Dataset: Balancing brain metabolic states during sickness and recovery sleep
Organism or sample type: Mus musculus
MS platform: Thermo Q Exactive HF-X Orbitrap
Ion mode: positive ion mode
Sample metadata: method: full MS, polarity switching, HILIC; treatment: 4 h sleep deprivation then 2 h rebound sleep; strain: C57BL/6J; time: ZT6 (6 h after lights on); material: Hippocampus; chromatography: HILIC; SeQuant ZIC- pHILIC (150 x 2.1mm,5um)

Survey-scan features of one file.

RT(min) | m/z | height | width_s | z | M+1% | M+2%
2.25 | 123.0439 | 9.2e5 | 7 | - | - | -
2.25 | 233.9146 | 5.8e5 | 15 | - | - | -
2.25 | 235.9128 | 5.3e5 | 15 | - | - | -
2.27 | 135.1015 | 2.4e6 | 9 | - | - | -
2.34 | 199.1691 | 4.5e5 | 71 | - | - | -
2.36 | 144.9821 | 5.4e6 | 10 | - | - | -
2.36 | 124.0868 | 3.4e6 | 7 | - | - | -
2.36 | 902.8157 | 3.0e5 | 47 | - | - | -
2.38 | 222.0524 | 4.7e6 | 44 | - | - | -
2.38 | 199.0558 | 8.0e5 | 53 | - | - | -
2.42 | 114.0662 | 2.0e6 | 43 | - | - | -
2.42 | 103.0866 | 7.4e5 | 4 | - | - | -
2.53 | 123.0526 | 8.0e5 | 18 | - | - | -
2.53 | 124.0522 | 7.6e5 | 30 | - | - | -
2.53 | 545.4597 | 6.1e5 | 38 | - | - | -
2.53 | 664.4560 | 3.0e5 | 36 | - | - | -
2.56 | 85.0759 | 2.8e6 | 3 | - | - | -
2.58 | 104.1069 | 8.9e5 | 38 | - | - | -
2.60 | 102.0913 | 2.7e6 | 12 | - | - | -
2.60 | 114.0661 | 2.3e6 | 45 | - | - | -
2.60 | 110.0712 | 1.7e6 | 4 | - | - | -
2.60 | 97.0760 | 1.7e6 | 6 | - | - | -
2.60 | 103.0865 | 1.5e6 | 6 | - | - | -
2.60 | 124.0965 | 1.4e6 | 15 | - | - | -
2.60 | 136.0868 | 7.0e5 | 6 | - | - | -
2.60 | 101.0345 | 6.9e5 | 8 | - | - | -
2.60 | 138.1024 | 6.5e5 | 4 | - | - | -
2.60 | 149.0821 | 5.6e5 | 4 | - | - | -
2.64 | 544.4564 | 1.7e6 | 50 | - | - | -
2.64 | 241.1544 | 6.0e5 | 46 | - | - | -
2.64 | 303.0735 | 5.2e5 | 13 | - | - | -
2.64 | 108.0807 | 3.7e5 | 31 | - | - | -
2.64 | 383.2170 | 3.1e5 | 38 | - | - | -
2.66 | 162.0582 | 9.8e5 | 12 | - | - | -
2.66 | 517.4287 | 8.6e5 | 118 | - | - | -
2.68 | 83.0603 | 6.3e6 | 8 | - | - | -
2.68 | 159.0651 | 3.6e5 | 54 | - | - | -
2.68 | 149.1172 | 3.6e5 | 62 | - | - | -
2.68 | 134.0811 | 3.0e5 | 34 | - | - | -
2.70 | 123.0656 | 1.1e6 | 6 | - | - | -
2.71 | 135.1015 | 3.1e6 | 52 | - | - | -
2.71 | 526.2920 | 1.4e6 | 24 | 1 | 30 | -
2.71 | 202.1563 | 9.0e5 | 19 | 1 | 14 | -
2.71 | 572.4877 | 4.2e5 | 42 | 1 | 38 | -
2.71 | 191.0854 | 4.0e5 | 17 | - | - | -
2.71 | 73.0647 | 3.4e5 | 63 | - | - | -
2.71 | 464.3128 | 3.3e5 | 22 | - | - | -
2.71 | 89.0596 | 3.1e5 | 42 | - | - | -
2.73 | 101.0345 | 8.6e5 | 8 | - | - | -
2.75 | 202.2028 | 1.5e6 | 8 | - | - | -
2.75 | 276.1954 | 5.0e5 | 46 | - | - | -
2.75 | 383.3148 | 4.7e5 | 45 | - | - | -
2.77 | 74.0599 | 4.9e6 | 4 | - | - | -
2.79 | 126.1024 | 5.8e6 | 8 | - | - | -
2.79 | 151.0977 | 3.4e6 | 6 | - | - | -
2.79 | 111.0915 | 3.2e6 | 11 | - | - | -
2.79 | 153.1133 | 2.9e6 | 10 | - | - | -
2.79 | 81.0446 | 2.6e6 | 4 | - | - | -
2.79 | 136.0868 | 2.0e6 | 11 | - | - | -
2.79 | 138.1024 | 1.9e6 | 12 | - | - | -
2.79 | 76.0392 | 1.7e6 | 9 | - | - | -
2.79 | 125.0820 | 1.6e6 | 11 | - | - | -
2.79 | 178.1085 | 1.5e6 | 10 | - | - | -
2.79 | 103.0865 | 1.2e6 | 13 | - | - | -
2.79 | 142.0974 | 1.1e6 | 15 | - | - | -
2.79 | 150.1025 | 9.7e5 | 11 | - | - | -
2.79 | 114.1023 | 9.4e5 | 6 | - | - | -
2.79 | 155.1290 | 7.8e5 | 15 | - | - | -
2.79 | 180.1242 | 7.6e5 | 15 | - | - | -
2.79 | 154.0973 | 6.9e5 | 16 | - | - | -
2.79 | 161.0820 | 6.3e5 | 13 | - | - | -
2.79 | 138.0661 | 6.0e5 | 11 | - | - | -
2.79 | 217.1191 | 5.8e5 | 18 | - | - | -
2.79 | 188.0929 | 5.8e5 | 15 | - | - | -
2.79 | 208.1189 | 4.6e5 | 15 | - | - | -
2.79 | 108.0555 | 4.1e5 | 12 | - | - | -
2.79 | 183.1239 | 4.0e5 | 15 | - | - | -
2.79 | 129.1021 | 3.9e5 | 12 | - | - | -
2.79 | 82.0650 | 3.6e5 | 10 | - | - | -
2.79 | 156.1130 | 3.6e5 | 11 | - | - | -
2.79 | 99.0791 | 3.6e5 | 8 | - | - | -
2.79 | 191.1287 | 3.4e5 | 10 | - | - | -
2.79 | 181.1445 | 3.3e5 | 11 | - | - | -
2.79 | 216.1239 | 3.2e5 | 12 | - | - | -
2.79 | 169.1446 | 3.2e5 | 15 | - | - | -
2.79 | 203.1036 | 3.2e5 | 10 | - | - | -
2.79 | 218.1398 | 3.0e5 | 9 | - | - | -
2.81 | 165.1133 | 2.9e6 | 15 | - | - | -
2.81 | 137.0821 | 2.1e6 | 12 | - | - | -
2.81 | 109.0759 | 1.3e6 | 10 | - | - | -
2.81 | 195.1225 | 9.3e5 | 40 | - | - | -
2.81 | 127.0865 | 8.8e5 | 15 | - | - | -
2.81 | 126.0663 | 8.5e5 | 16 | - | - | -
2.81 | 230.1398 | 8.5e5 | 30 | - | - | -
2.81 | 181.1081 | 8.1e5 | 10 | - | - | -
2.81 | 164.0930 | 8.1e5 | 12 | - | - | -
2.81 | 177.1134 | 6.8e5 | 12 | - | - | -
2.81 | 175.0976 | 5.7e5 | 12 | - | - | -
2.81 | 179.1289 | 5.4e5 | 11 | - | - | -
2.81 | 113.1072 | 5.4e5 | 12 | - | - | -
2.81 | 124.0838 | 5.0e5 | 8 | - | - | -
2.81 | 134.0711 | 4.9e5 | 9 | - | - | -
2.81 | 206.1398 | 4.4e5 | 12 | - | - | -
2.81 | 229.1193 | 4.0e5 | 11 | - | - | -
2.81 | 122.0964 | 3.9e5 | 28 | - | - | -
2.81 | 206.1035 | 3.5e5 | 10 | - | - | -
2.81 | 123.0914 | 3.5e5 | 10 | - | - | -
2.81 | 74.0963 | 3.0e5 | 22 | - | - | -
2.81 | 167.1007 | 3.0e5 | 11 | - | - | -
2.83 | 123.0524 | 1.3e6 | 7 | - | - | -
2.83 | 94.0651 | 6.5e5 | 27 | - | - | -
2.83 | 148.0867 | 5.7e5 | 12 | - | - | -
2.83 | 168.1229 | 5.3e5 | 21 | - | - | -
2.83 | 121.0759 | 3.8e5 | 11 | - | - | -
2.85 | 102.0912 | 5.9e6 | 15 | - | - | -
2.85 | 426.3568 | 4.2e5 | 16 | - | - | -
2.86 | 110.0712 | 5.6e6 | 11 | 1 | 6 | 5
2.86 | 122.0712 | 3.7e6 | 11 | - | - | -
2.86 | 166.0974 | 3.0e6 | 24 | - | - | -
2.86 | 163.0976 | 2.0e6 | 11 | - | - | -
2.86 | 149.0821 | 1.7e6 | 11 | - | - | -
2.86 | 95.0603 | 1.3e6 | 13 | - | - | -
2.86 | 192.1241 | 9.6e5 | 11 | - | - | -
2.86 | 192.0687 | 6.9e5 | 8 | - | - | -
2.86 | 239.1483 | 4.9e5 | 34 | - | - | -
2.86 | 107.0602 | 4.3e5 | 15 | - | - | -
2.86 | 153.0769 | 3.8e5 | 11 | - | - | -
2.86 | 120.0555 | 3.6e5 | 12 | - | - | -
2.86 | 183.0875 | 3.4e5 | 10 | - | - | -
2.86 | 215.1037 | 3.4e5 | 10 | - | - | -
2.86 | 125.1071 | 3.2e5 | 9 | - | - | -
2.88 | 99.0552 | 5.1e6 | 9 | - | - | -
2.88 | 97.0759 | 5.1e6 | 11 | - | - | -
2.88 | 74.0599 | 4.4e6 | 10 | - | - | -
2.88 | 132.1018 | 4.3e6 | 21 | - | - | -
2.88 | 101.0708 | 4.2e6 | 7 | - | - | -
2.88 | 87.0916 | 3.3e6 | 9 | - | - | -
2.88 | 151.0978 | 3.3e6 | 6 | - | - | -
2.88 | 101.0345 | 3.2e6 | 4 | - | - | -
2.88 | 113.0708 | 2.3e6 | 15 | - | - | -
2.88 | 140.0817 | 2.1e6 | 12 | - | - | -
2.88 | 84.0555 | 2.1e6 | 11 | - | - | -
2.88 | 136.0215 | 1.8e6 | 24 | - | - | -
2.88 | 207.1238 | 1.5e6 | 30 | 1 | 12 | -
2.88 | 176.0929 | 1.5e6 | 15 | - | - | -
2.88 | 99.0915 | 1.4e6 | 10 | - | - | -
2.88 | 115.0865 | 1.3e6 | 11 | - | - | -
2.88 | 115.0501 | 1.3e6 | 4 | - | - | -
2.88 | 139.0977 | 1.2e6 | 10 | - | - | -
2.88 | 87.0552 | 1.1e6 | 16 | - | - | -
2.88 | 70.0651 | 1.0e6 | 7 | - | - | -
2.88 | 167.1290 | 1.0e6 | 15 | - | - | -
2.88 | 140.1181 | 9.0e5 | 15 | - | - | -
2.88 | 100.0630 | 8.8e5 | 15 | - | - | -
2.88 | 89.0708 | 8.7e5 | 12 | - | - | -
2.88 | 114.1025 | 7.2e5 | 4 | - | - | -
2.88 | 152.1181 | 6.6e5 | 11 | - | - | -
2.88 | 194.1398 | 6.4e5 | 15 | - | - | -
2.88 | 117.0657 | 6.3e5 | 11 | - | - | -
2.88 | 152.0817 | 6.3e5 | 11 | - | - | -
2.88 | 102.0661 | 5.8e5 | 11 | - | - | -
2.88 | 100.0868 | 5.5e5 | 10 | - | - | -
2.88 | 86.0837 | 5.3e5 | 3 | - | - | -
2.88 | 165.0769 | 5.2e5 | 10 | - | - | -
2.88 | 71.0603 | 5.1e5 | 4 | - | - | -
2.88 | 119.0814 | 5.1e5 | 3 | - | - | -
2.88 | 111.0552 | 4.8e5 | 11 | - | - | -
2.88 | 205.1193 | 4.6e5 | 6 | - | - | -
2.88 | 169.1082 | 4.3e5 | 11 | - | - | -
2.88 | 100.0504 | 4.3e5 | 8 | - | - | -
2.88 | 144.0766 | 4.3e5 | 16 | - | - | -
2.88 | 158.0923 | 4.1e5 | 9 | - | - | -
2.88 | 155.0926 | 4.1e5 | 15 | - | - | -
2.88 | 438.2972 | 3.8e5 | 7 | - | - | -
2.88 | 129.0658 | 3.8e5 | 20 | - | - | -
2.88 | 75.0552 | 3.8e5 | 12 | - | - | -
2.88 | 156.0766 | 3.7e5 | 11 | - | - | -
2.88 | 168.1129 | 3.3e5 | 6 | - | - | -
2.88 | 142.0610 | 3.3e5 | 13 | - | - | -
2.88 | 127.1057 | 3.2e5 | 11 | - | - | -
2.90 | 73.0759 | 2.9e6 | 12 | - | - | -
2.90 | 480.3077 | 1.3e6 | 9 | 1 | 22 | -
2.90 | 193.1333 | 9.2e5 | 8 | - | - | -
2.90 | 502.2918 | 8.6e5 | 22 | - | - | -
2.90 | 306.1806 | 5.5e5 | 3 | - | - | -
2.90 | 313.1752 | 5.4e5 | 47 | - | - | -
2.90 | 150.0661 | 3.6e5 | 17 | - | - | -
2.90 | 72.0443 | 3.2e5 | 9 | - | - | -
2.92 | 106.0862 | 2.3e6 | 7 | - | - | -
2.92 | 454.2919 | 1.9e6 | 4 | - | - | -
2.92 | 242.2836 | 1.1e6 | 3 | - | - | -
2.92 | 244.2268 | 4.9e5 | 12 | - | - | -
2.94 | 130.0861 | 6.4e6 | 9 | - | - | -
2.94 | 310.1772 | 4.3e6 | 4 | - | - | -
2.94 | 372.3104 | 3.5e6 | 4 | - | - | -
2.94 | 146.1174 | 2.9e6 | 4 | - | - | -
2.94 | 203.0181 | 2.8e6 | 4 | - | - | -
2.94 | 201.3470 | 2.7e6 | 4 | - | - | -
2.94 | 520.3389 | 2.6e6 | 4 | - | - | -
2.94 | 176.0375 | 2.2e6 | 8 | - | - | -
2.94 | 544.3388 | 1.8e6 | 7 | - | - | -
2.94 | 378.0707 | 1.8e6 | 6 | - | - | -
2.94 | 488.1408 | 1.6e6 | 4 | - | - | -
2.94 | 400.3413 | 1.4e6 | 6 | - | - | -
2.94 | 86.0600 | 1.4e6 | 63 | - | - | -
2.94 | 228.1226 | 1.4e6 | 7 | - | - | -
2.94 | 361.0441 | 1.3e6 | 6 | - | - | -
2.94 | 142.1222 | 1.1e6 | 6 | - | - | -
2.94 | 494.3235 | 1.0e6 | 4 | - | - | -
2.94 | 184.0731 | 8.8e5 | 4 | - | - | -
2.94 | 141.0910 | 7.0e5 | 6 | - | - | -
2.94 | 456.1145 | 6.0e5 | 6 | - | - | -
2.94 | 118.0649 | 5.8e5 | 9 | - | - | -
2.96 | 296.0985 | 4.7e6 | 3 | - | - | -
2.96 | 80.0494 | 4.6e6 | 4 | - | - | -
2.96 | 219.1340 | 2.7e6 | 4 | - | - | -
2.96 | 309.1539 | 2.1e6 | 3 | - | - | -
2.96 | 147.0762 | 2.0e6 | 4 | - | - | -
2.96 | 97.0395 | 2.0e6 | 4 | - | - | -
2.96 | 119.0603 | 1.9e6 | 4 | - | - | -
2.96 | 184.1695 | 1.9e6 | 4 | - | - | -
2.96 | 139.0502 | 1.5e6 | 6 | - | - | -
2.96 | 96.0443 | 1.3e6 | 4 | - | - | -
2.96 | 164.0818 | 1.3e6 | 6 | - | - | -
2.96 | 110.0599 | 1.2e6 | 4 | - | - | -
2.96 | 188.1282 | 1.2e6 | 3 | - | - | -
2.96 | 229.1544 | 1.2e6 | 4 | - | - | -
2.96 | 204.1231 | 1.1e6 | 6 | - | - | -
2.96 | 213.1132 | 1.1e6 | 6 | - | - | -
2.96 | 227.1022 | 1.1e6 | 3 | - | - | -
2.96 | 201.3446 | 9.6e5 | 4 | - | - | -
2.96 | 81.0697 | 9.5e5 | 4 | - | - | -
2.96 | 246.1868 | 9.1e5 | 8 | - | - | -
2.96 | 310.2218 | 7.8e5 | 6 | - | - | -
2.98 | 127.0501 | 3.9e6 | 4 | - | - | -
2.98 | 177.0869 | 3.7e6 | 3 | - | - | -
2.98 | 159.0763 | 2.8e6 | 6 | - | - | -
2.98 | 136.0617 | 1.6e6 | 8 | - | - | -
2.98 | 116.0705 | 1.6e6 | 8 | - | - | -
2.98 | 167.0926 | 1.2e6 | 16 | - | - | -
2.98 | 154.0497 | 1.2e6 | 4 | - | - | -
2.98 | 476.2056 | 1.0e6 | 3 | - | - | -
2.98 | 147.0651 | 9.2e5 | 7 | - | - | -
2.98 | 193.1083 | 8.4e5 | 8 | - | - | -
2.98 | 128.0706 | 6.5e5 | 9 | - | - | -
2.98 | 470.1302 | 3.4e5 | 7 | - | - | -
2.99 | 434.1949 | 4.3e6 | 8 | 1 | 25 | -
2.99 | 134.0269 | 4.2e6 | 7 | - | - | -
2.99 | 380.2554 | 1.0e6 | 6 | - | - | -
2.99 | 175.1077 | 3.5e5 | 9 | - | - | -
3.01 | 191.0484 | 1.3e6 | 11 | - | - | -
3.01 | 138.0341 | 6.1e5 | 7 | - | - | -
3.01 | 146.9803 | 5.8e5 | 96 | - | - | -
3.01 | 109.0318 | 4.5e5 | 4 | - | - | -
3.03 | 194.0845 | 5.2e6 | 12 | 1 | 9 | -
3.03 | 250.0932 | 1.3e6 | 8 | - | - | -
3.03 | 212.0880 | 3.8e5 | 11 | - | - | -
3.05 | 196.1179 | 1.9e6 | 8 | - | - | -
3.05 | 132.0655 | 1.5e6 | 13 | - | - | -
3.05 | 90.0549 | 5.0e5 | 17 | - | - | -
3.05 | 179.0912 | 4.6e5 | 7 | - | - | -
3.07 | 213.0947 | 3.7e5 | 87 | - | - | -
3.07 | 315.1581 | 3.5e5 | 55 | - | - | -
3.09 | 212.1008 | 5.1e5 | 78 | - | - | -
3.09 | 545.4600 | 4.6e5 | 89 | - | - | -
3.09 | 212.0698 | 4.3e5 | 26 | - | - | -
3.11 | 209.1283 | 1.7e6 | 9 | - | - | -
3.11 | 193.1335 | 5.0e5 | 111 | - | - | -
3.13 | 122.0811 | 1.6e6 | 58 | - | - | -
3.13 | 242.0996 | 7.4e5 | 19 | - | - | -
3.13 | 714.4678 | 6.5e5 | 35 | 1 | 33 | -
3.13 | 240.0712 | 6.0e5 | 18 | - | - | -
3.14 | 85.0759 | 2.1e6 | 3 | - | - | -
3.14 | 202.1756 | 8.1e5 | 8 | - | - | -
3.14 | 103.0865 | 7.3e5 | 4 | - | - | -
3.14 | 220.0914 | 4.6e5 | 21 | - | - | -
3.16 | 112.0869 | 2.4e6 | 4 | - | - | -
3.16 | 110.0712 | 1.4e6 | 4 | - | - | -
3.16 | 97.0760 | 1.2e6 | 4 | - | - | -
3.16 | 122.0713 | 1.1e6 | 4 | - | - | -
3.16 | 151.0979 | 1.1e6 | 7 | - | - | -
3.16 | 111.0916 | 1.0e6 | 4 | - | - | -
3.16 | 137.0822 | 7.5e5 | 4 | - | - | -
3.16 | 84.0556 | 7.4e5 | 6 | - | - | -
3.16 | 136.0869 | 6.9e5 | 4 | - | - | -
3.16 | 125.0821 | 6.4e5 | 8 | - | - | -
3.16 | 163.0977 | 5.8e5 | 4 | - | - | -
3.16 | 109.0760 | 4.7e5 | 4 | - | - | -
3.16 | 212.0996 | 4.7e5 | 38 | - | - | -
3.16 | 149.0822 | 4.5e5 | 4 | - | - | -
3.16 | 139.0978 | 4.2e5 | 7 | - | - | -
3.16 | 138.0662 | 3.0e5 | 9 | - | - | -
3.18 | 125.0709 | 4.2e6 | 4 | - | - | -
3.18 | 202.1075 | 2.6e6 | 19 | 1 | 10 | -
3.18 | 184.0968 | 1.2e6 | 20 | 1 | 12 | -
3.18 | 185.0919 | 3.0e5 | 10 | - | - | -
3.18 | 142.0862 | 3.0e5 | 34 | - | - | -
3.20 | 423.1823 | 7.5e5 | 26 | 1 | 18 | -
3.20 | 246.1142 | 4.8e5 | 19 | - | - | -
3.20 | 203.1025 | 3.3e5 | 27 | - | - | -
3.20 | 323.1809 | 3.0e5 | 22 | - | - | -
3.20 | 318.1351 | 3.0e5 | 24 | - | - | -
3.22 | 220.1241 | 5.8e5 | 18 | - | - | -
3.22 | 383.3150 | 3.3e5 | 114 | - | - | -
3.22 | 324.0911 | 3.1e5 | 20 | - | - | -
3.24 | 171.1127 | 3.7e6 | 44 | - | - | -
3.24 | 98.0712 | 3.1e6 | 4 | - | - | -
3.24 | 103.0865 | 2.2e6 | 8 | - | - | -
3.24 | 99.0552 | 1.8e6 | 4 | - | - | -
3.24 | 110.0712 | 1.3e6 | 4 | - | - | -
3.24 | 84.0556 | 1.0e6 | 4 | - | - | -
3.24 | 97.0760 | 9.3e5 | 4 | - | - | -
3.24 | 87.0553 | 6.8e5 | 4 | - | - | -
3.24 | 101.0345 | 5.7e5 | 10 | - | - | -
3.24 | 102.0662 | 4.2e5 | 10 | - | - | -
3.24 | 115.0502 | 4.0e5 | 9 | - | - | -
3.24 | 647.4579 | 3.6e5 | 116 | - | - | -
3.26 | 135.1015 | 2.6e6 | 10 | - | - | -
3.26 | 114.0662 | 1.7e6 | 31 | - | - | -
3.26 | 168.0325 | 6.1e5 | 12 | - | - | -
3.26 | 212.0889 | 4.7e5 | 28 | - | - | -
3.26 | 126.0219 | 4.2e5 | 15 | - | - | -
3.28 | 125.0709 | 4.3e6 | 16 | - | - | -
3.28 | 372.1859 | 5.4e5 | 12 | - | - | -
3.29 | 219.0863 | 8.6e5 | 11 | - | - | -
3.31 | 88.0757 | 6.5e6 | 10 | - | - | -
3.31 | 337.1488 | 2.4e6 | 11 | 1 | 15 | -
3.31 | 355.1594 | 1.9e6 | 12 | 1 | 16 | -
3.31 | 246.1698 | 9.0e5 | 15 | 1 | 12 | -
3.33 | 85.0760 | 2.6e6 | 4 | - | - | -
3.33 | 112.0869 | 1.5e6 | 4 | - | - | -
3.33 | 110.0713 | 9.6e5 | 4 | - | - | -
3.33 | 122.0713 | 6.6e5 | 4 | - | - | -
3.33 | 128.1182 | 4.6e5 | 4 | - | - | -
3.39 | 194.0845 | 4.9e6 | 6 | - | - | -
3.41 | 113.0345 | 1.3e6 | 12 | - | - | -
3.41 | 171.0764 | 6.7e5 | 35 | - | - | -
3.43 | 150.1125 | 4.8e5 | 36 | - | - | -
3.44 | 212.1193 | 3.9e5 | 16 | - | - | -
3.48 | 172.2059 | 1.2e6 | 16 | 1 | 11 | -
3.50 | 212.0897 | 4.4e5 | 36 | - | - | -
3.52 | 212.0702 | 3.6e5 | 11 | - | - | -
3.54 | 135.1015 | 2.5e6 | 16 | - | - | -
3.56 | 88.0756 | 6.1e6 | 9 | - | - | -
3.56 | 239.1388 | 4.4e6 | 7 | - | - | -
3.56 | 144.0655 | 7.7e5 | 30 | - | - | -
3.57 | 125.0709 | 4.0e6 | 11 | - | - | -
3.59 | 98.0713 | 1.4e6 | 6 | - | - | -
3.59 | 112.0869 | 1.1e6 | 4 | - | - | -
3.59 | 110.0713 | 8.2e5 | 4 | - | - | -
3.59 | 122.0712 | 6.3e5 | 4 | - | - | -
3.59 | 85.0760 | 6.2e5 | 4 | - | - | -
3.59 | 97.0760 | 4.6e5 | 4 | - | - | -
3.59 | 136.0869 | 4.1e5 | 4 | - | - | -
3.59 | 137.0822 | 4.0e5 | 7 | - | - | -
3.61 | 88.0757 | 6.1e6 | 3 | - | - | -
3.61 | 268.1037 | 5.0e6 | 6 | - | - | -
3.61 | 162.0760 | 1.2e6 | 33 | - | - | -
3.61 | 212.1193 | 3.4e5 | 8 | - | - | -
3.63 | 379.0548 | 3.1e5 | 17 | - | - | -
3.63 | 151.0614 | 3.1e5 | 11 | - | - | -
3.65 | 239.1388 | 4.1e6 | 15 | 1 | 13 | -
3.65 | 245.1494 | 1.1e6 | 18 | 1 | 13 | -
3.65 | 396.0814 | 3.4e5 | 17 | - | - | -
3.67 | 180.0324 | 1.3e6 | 11 | - | - | -
3.69 | 194.0845 | 4.4e6 | 12 | - | - | -
3.69 | 212.0696 | 4.0e5 | 56 | - | - | -
3.71 | 432.1794 | 4.0e5 | 25 | - | - | -
3.71 | 253.1279 | 3.8e5 | 15 | - | - | -
3.76 | 135.1015 | 2.7e6 | 18 | - | - | -
3.76 | 132.0655 | 1.3e6 | 15 | - | - | -
3.76 | 212.0891 | 4.5e5 | 17 | - | - | -
3.80 | 114.0550 | 1.1e6 | 23 | - | - | -
3.82 | 158.0812 | 5.0e5 | 19 | - | - | -
3.82 | 233.1575 | 4.4e5 | 19 | - | - | -
3.88 | 194.0845 | 4.5e6 | 6 | - | - | -
3.88 | 232.1542 | 4.1e6 | 20 | - | - | -
3.88 | 159.0764 | 3.0e5 | 18 | - | - | -
3.89 | 212.0895 | 5.0e5 | 17 | - | - | -
3.89 | 241.0581 | 3.8e5 | 16 | - | - | -
3.91 | 67.0247 | 1.5e6 | 6 | - | - | -
3.95 | 194.0845 | 4.7e6 | 9 | - | - | -
3.95 | 125.0709 | 4.1e6 | 23 | - | - | -
3.95 | 139.0501 | 1.9e6 | 12 | 1 | 7 | -
3.97 | 141.0658 | 6.2e6 | 14 | 1 | 5 | -
3.97 | 67.2754 | 3.5e5 | 9 | - | - | -
3.99 | 137.0587 | 6.8e5 | 7 | - | - | -
3.99 | 95.0603 | 6.6e5 | 19 | - | - | -
4.01 | 137.0650 | 3.3e6 | 8 | - | - | -
4.01 | 124.0967 | 1.8e6 | 135 | - | - | -
4.01 | 212.1192 | 3.9e5 | 28 | - | - | -
4.01 | 419.1305 | 3.6e5 | 16 | - | - | -
4.03 | 294.1001 | 9.6e5 | 16 | - | - | -
4.03 | 390.0877 | 8.6e5 | 21 | - | - | -
4.03 | 136.0582 | 4.6e5 | 12 | - | - | -
4.03 | 212.0903 | 4.3e5 | 5 | - | - | -
4.03 | 461.1807 | 3.8e5 | 20 | - | - | -
4.03 | 332.3306 | 3.5e5 | 34 | - | - | -
4.04 | 149.0235 | 5.4e6 | 5 | - | - | -
4.04 | 67.0247 | 3.4e6 | 18 | - | - | -
